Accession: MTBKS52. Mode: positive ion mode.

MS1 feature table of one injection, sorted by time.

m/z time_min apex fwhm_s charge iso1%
718.712 16.28 3.5e1 7 - -
676.668 16.29 6.7e1 10 - -
603.554 16.29 5.4e1 8 - -
623.612 16.29 5.3e1 5 - -
556.580 16.29 4.4e1 7 - -
665.660 16.29 4.1e1 4 - -
518.462 16.29 3.7e1 9 - -
362.921 16.29 3.4e1 5 - -
566.889 16.29 3.3e1 4 - -
521.482 16.29 2.8e1 6 - -
136.018 16.29 2.1e1 5 - -
695.735 16.29 1.7e1 6 - -
384.338 16.29 1.7e1 6 - -
692.692 16.29 6.1e1 21 - -
265.963 16.29 5.5e1 14 - -
716.687 16.29 2.9e1 4 - -
626.548 16.29 2.9e1 4 - -
103.955 16.29 2.7e1 7 - -
454.445 16.29 1.8e1 5 - -
605.903 16.29 1.3e1 3 - -
339.344 16.29 1.2e1 3 - -
565.547 16.30 6.9e1 23 - -
617.569 16.30 5.1e1 7 - -
702.673 16.30 4.9e1 22 - -
520.490 16.30 4.8e1 3 - -
537.510 16.30 4.4e1 4 - -
487.367 16.30 3.5e1 4 - -
399.306 16.30 3.1e1 3 - -
512.516 16.31 6.0e1 9 - -
484.481 16.31 4.6e1 12 - -
698.652 16.31 3.8e1 7 - -
672.633 16.32 6.6e1 29 - -
560.512 16.32 6.5e1 13 - -
663.648 16.32 4.5e1 6 - -
549.511 16.32 4.4e1 25 - -
621.611 16.33 6.2e1 7 - -
498.501 16.33 6.0e1 7 - -
583.586 16.33 5.5e1 8 - -
525.513 16.33 4.5e1 5 - -
706.701 16.33 4.4e1 9 - -
611.627 16.33 3.7e1 7 - -
677.672 16.33 3.6e1 4 - -
527.525 16.33 3.4e1 5 - -
327.247 16.33 1.9e1 4 - -
149.933 16.33 1.8e1 3 - -
401.281 16.33 1.5e1 5 - -
674.657 16.34 6.0e1 9 - -
649.639 16.34 5.9e1 9 - -
688.673 16.34 5.5e1 3 - -
527.534 16.34 3.2e1 13 - -
509.489 16.34 2.9e1 4 - -
640.678 16.34 2.7e1 5 - -
495.456 16.34 2.2e1 6 - -
731.726 16.34 2.2e1 7 - -
284.294 16.34 1.1e1 6 - -
605.579 16.35 6.4e1 4 - -
265.962 16.35 5.8e1 6 - -
523.494 16.35 3.5e1 8 - -
528.542 16.35 2.8e1 6 - -
679.692 16.35 2.7e1 3 - -
507.468 16.35 2.6e1 7 - -
170.095 16.35 1.8e1 7 - -
723.771 16.35 1.4e1 5 - -
534.499 16.35 6.8e1 8 - -
569.579 16.35 5.0e1 8 - -
612.524 16.35 3.8e1 5 - -
687.639 16.35 2.7e1 5 - -
326.871 16.35 1.7e1 5 - -
595.593 16.36 7.2e1 18 - -
532.483 16.36 4.4e1 8 - -
661.650 16.36 4.4e1 5 - -
506.467 16.36 3.8e1 6 - -
513.512 16.36 2.3e1 5 - -
478.443 16.36 2.1e1 4 - -
136.021 16.36 2.0e1 9 - -
471.482 16.36 1.2e1 4 - -
614.557 16.37 6.5e1 11 - -
656.617 16.37 4.9e1 6 - -
600.540 16.37 4.7e1 6 - -
586.538 16.37 4.4e1 6 - -
639.650 16.37 3.3e1 4 - -
641.567 16.37 3.3e1 5 - -
482.450 16.37 3.2e1 4 - -
545.481 16.37 2.8e1 4 - -
701.688 16.37 1.9e1 3 - -
553.547 16.38 6.4e1 6 - -
421.326 16.38 2.1e1 5 - -
186.148 16.38 2.0e1 10 - -
740.671 16.38 1.6e1 4 - -
543.466 16.38 1.5e1 5 - -
542.448 16.38 1.4e1 5 - -
652.655 16.39 6.5e1 5 - -
551.532 16.39 5.7e1 23 - -
146.980 16.39 4.9e1 19 - -
695.689 16.39 2.5e1 4 - -
651.650 16.40 5.4e1 9 - -
561.512 16.40 5.4e1 7 - -
494.474 16.40 3.7e1 9 - -
611.633 16.40 3.6e1 3 - -
452.294 16.40 2.3e1 3 - -
